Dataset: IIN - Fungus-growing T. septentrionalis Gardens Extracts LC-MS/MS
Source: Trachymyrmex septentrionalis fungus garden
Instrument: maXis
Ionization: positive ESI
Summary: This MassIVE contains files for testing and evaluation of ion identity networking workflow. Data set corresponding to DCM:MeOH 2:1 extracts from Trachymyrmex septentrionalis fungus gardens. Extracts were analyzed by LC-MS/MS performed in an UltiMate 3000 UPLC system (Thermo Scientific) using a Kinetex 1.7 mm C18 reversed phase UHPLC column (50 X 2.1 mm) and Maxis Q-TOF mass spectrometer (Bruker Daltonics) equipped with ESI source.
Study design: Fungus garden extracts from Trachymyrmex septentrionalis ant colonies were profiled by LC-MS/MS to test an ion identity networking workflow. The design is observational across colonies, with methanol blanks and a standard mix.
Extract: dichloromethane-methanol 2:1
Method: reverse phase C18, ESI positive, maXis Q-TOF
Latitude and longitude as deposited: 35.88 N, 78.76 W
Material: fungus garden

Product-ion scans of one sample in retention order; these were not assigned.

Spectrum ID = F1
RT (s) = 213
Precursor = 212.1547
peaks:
105.034:53
119.051:63
125.988:16
137.063:24
149.061:54
154.080:37
165.067:19
169.107:35
170.109:28
179.060:26
179.089:21
182.079:43
197.097:100
207.083:19
//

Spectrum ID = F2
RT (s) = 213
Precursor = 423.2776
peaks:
133.086:12
177.112:8
197.096:9
210.111:4
225.092:35
226.094:5
240.114:4
313.200:4
324.194:100
325.194:23
331.132:4
343.132:9
344.139:4
371.233:4
//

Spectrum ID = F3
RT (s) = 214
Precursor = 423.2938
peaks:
107.051:21
169.100:24
182.075:15
197.097:53
198.097:16
207.095:13
211.074:19
213.092:44
225.092:100
227.110:17
237.092:18
305.111:12
324.194:83
325.197:38
//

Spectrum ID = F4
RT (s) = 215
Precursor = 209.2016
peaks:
127.123:51
128.006:1
129.095:1
149.035:3
149.062:2
153.065:3
165.071:3
166.084:2
167.087:2
169.090:3
170.077:3
197.097:3
204.977:2
209.201:100
//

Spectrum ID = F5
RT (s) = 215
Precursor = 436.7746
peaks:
102.070:27
106.076:21
131.069:21
133.086:100
134.087:27
175.100:23
177.114:27
205.133:22
213.088:30
324.197:20
338.198:21
343.148:33
361.146:22
435.263:28
//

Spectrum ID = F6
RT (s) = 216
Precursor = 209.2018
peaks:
125.110:5
127.121:17
127.150:4
128.132:4
129.068:3
133.069:4
143.083:2
151.080:2
154.074:2
165.070:2
178.084:2
193.091:2
196.109:1
209.203:100
//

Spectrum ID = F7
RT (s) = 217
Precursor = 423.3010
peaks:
98.102:6
100.116:7
169.106:9
180.092:5
181.064:5
197.099:57
198.102:7
210.070:6
225.092:100
226.097:13
282.066:6
313.200:5
324.196:76
325.200:23
//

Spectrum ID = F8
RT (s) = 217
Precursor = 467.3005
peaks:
124.080:7
133.087:100
134.092:9
146.069:8
175.095:14
177.113:58
188.095:9
209.140:7
213.088:7
221.131:17
236.950:7
323.148:7
370.234:7
459.269:7
//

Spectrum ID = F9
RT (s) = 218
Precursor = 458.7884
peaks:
102.067:18
111.076:13
124.081:18
133.087:100
143.089:14
168.110:15
177.115:73
187.072:15
226.094:18
237.097:32
238.090:19
255.114:14
256.111:14
306.194:14
//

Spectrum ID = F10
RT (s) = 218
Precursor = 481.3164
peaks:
163.043:77
174.067:73
177.114:88
231.934:66
271.987:100
327.186:75
328.081:60
349.067:79
380.885:64
403.229:62
405.038:69
407.098:63
407.264:64
461.128:60
//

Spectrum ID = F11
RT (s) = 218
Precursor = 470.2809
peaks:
133.086:100
134.092:25
175.102:14
177.112:36
188.105:13
221.142:16
225.090:14
243.156:10
265.136:10
277.097:11
283.168:12
284.142:12
309.197:11
376.207:14
//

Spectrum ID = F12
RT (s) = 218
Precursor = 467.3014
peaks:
113.059:16
117.097:19
124.082:20
133.085:100
171.119:16
177.091:16
177.115:72
209.084:16
221.140:35
265.166:21
268.963:19
283.182:18
309.192:26
368.219:20
//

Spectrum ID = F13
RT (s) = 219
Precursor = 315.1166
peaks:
119.051:100
120.055:4
137.061:5
164.107:19
164.137:4
165.099:3
199.109:3
245.074:3
252.051:7
254.208:3
270.058:28
270.996:3
271.060:6
272.057:3
//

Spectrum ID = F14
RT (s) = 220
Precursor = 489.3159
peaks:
102.067:19
124.069:8
133.087:100
144.077:16
169.085:9
177.115:49
178.116:7
221.138:13
262.135:9
265.172:8
283.172:11
435.227:8
474.387:7
487.286:8
//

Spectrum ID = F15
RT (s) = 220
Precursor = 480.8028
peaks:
124.071:19
133.088:100
151.098:13
155.091:14
176.107:18
177.113:57
249.110:16
253.086:29
303.085:14
307.210:15
343.134:39
344.129:25
354.220:16
361.145:20
//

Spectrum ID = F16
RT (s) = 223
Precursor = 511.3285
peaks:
133.086:100
155.098:14
168.091:12
177.112:54
221.138:23
236.078:9
239.150:19
251.089:9
252.244:11
343.156:8
371.229:10
373.142:17
473.262:9
481.254:10
//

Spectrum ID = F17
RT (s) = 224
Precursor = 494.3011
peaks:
100.115:6
108.055:5
177.112:10
213.091:63
214.097:14
280.086:6
282.251:6
312.195:100
313.192:17
314.220:5
337.170:7
361.284:5
368.919:6
460.162:6
//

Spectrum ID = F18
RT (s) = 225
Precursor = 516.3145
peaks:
114.056:15
115.077:17
117.093:15
124.083:17
131.069:19
133.087:100
164.919:16
177.108:21
283.172:13
312.198:29
313.206:16
332.053:15
350.094:14
374.139:14
//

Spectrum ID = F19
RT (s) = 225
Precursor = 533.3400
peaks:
101.118:19
102.068:62
133.086:100
134.089:42
155.103:29
166.091:18
177.117:43
210.121:23
312.193:28
389.092:19
417.106:19
434.172:21
485.143:18
487.206:21
//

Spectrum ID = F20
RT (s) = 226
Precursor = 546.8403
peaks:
124.078:12
131.074:48
133.088:100
144.078:17
146.093:12
155.100:26
177.110:43
178.117:28
221.140:24
269.124:13
287.060:13
297.047:19
328.207:13
493.998:12
//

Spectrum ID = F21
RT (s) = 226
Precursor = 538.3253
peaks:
102.068:20
124.081:32
124.118:22
133.086:100
135.089:18
168.106:20
175.005:17
251.040:31
280.073:24
297.053:18
305.074:36
312.191:17
363.126:17
463.123:22
//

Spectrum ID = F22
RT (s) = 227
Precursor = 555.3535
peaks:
102.067:15
131.074:18
133.086:100
144.078:37
166.090:24
166.123:17
177.112:74
199.130:14
213.091:20
221.137:43
265.161:13
327.187:16
353.215:13
397.242:12
//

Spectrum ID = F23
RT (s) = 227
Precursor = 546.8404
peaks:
117.094:11
124.082:14
131.064:11
133.086:100
177.110:54
185.024:13
221.069:15
269.015:11
269.048:13
279.021:11
403.227:11
428.233:12
464.120:11
534.257:14
//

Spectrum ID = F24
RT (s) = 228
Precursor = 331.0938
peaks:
105.069:4
119.049:23
120.049:2
121.065:14
137.060:6
164.107:100
164.165:1
165.109:12
181.096:1
188.104:2
191.082:2
234.109:3
237.092:2
286.037:1
//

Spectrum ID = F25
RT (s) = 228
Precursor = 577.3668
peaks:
102.069:7
133.086:100
134.091:8
144.074:9
155.100:6
161.120:6
177.112:77
178.118:10
188.102:20
194.137:6
221.137:25
232.134:5
243.152:10
265.164:7
//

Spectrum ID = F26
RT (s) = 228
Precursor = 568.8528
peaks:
124.082:46
131.072:11
133.086:100
134.086:11
177.114:63
179.124:12
221.136:22
224.152:11
269.050:11
309.195:14
333.709:12
341.080:11
368.170:10
567.260:11
//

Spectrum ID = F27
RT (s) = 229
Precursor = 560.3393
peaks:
133.088:100
155.104:22
177.104:54
178.117:22
195.125:21
263.064:19
343.134:33
361.139:19
405.978:21
420.226:23
424.954:23
452.049:21
463.180:22
499.050:20
//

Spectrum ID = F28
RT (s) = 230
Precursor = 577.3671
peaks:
124.084:24
133.086:100
144.075:20
146.095:21
166.098:19
177.112:62
206.929:18
218.094:18
232.129:17
243.153:20
266.118:19
282.195:18
286.119:16
421.161:17
//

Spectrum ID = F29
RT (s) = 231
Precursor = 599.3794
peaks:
117.121:7
122.069:6
124.085:9
133.087:100
146.095:9
155.097:8
175.097:11
177.114:63
178.123:6
221.139:23
257.068:6
265.171:7
283.176:10
415.258:9
//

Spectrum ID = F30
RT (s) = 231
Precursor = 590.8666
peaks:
111.044:9
131.067:15
133.086:100
175.097:18
177.114:45
178.119:11
199.126:14
221.140:10
265.167:20
282.191:10
300.194:10
371.230:9
530.992:10
548.271:13
//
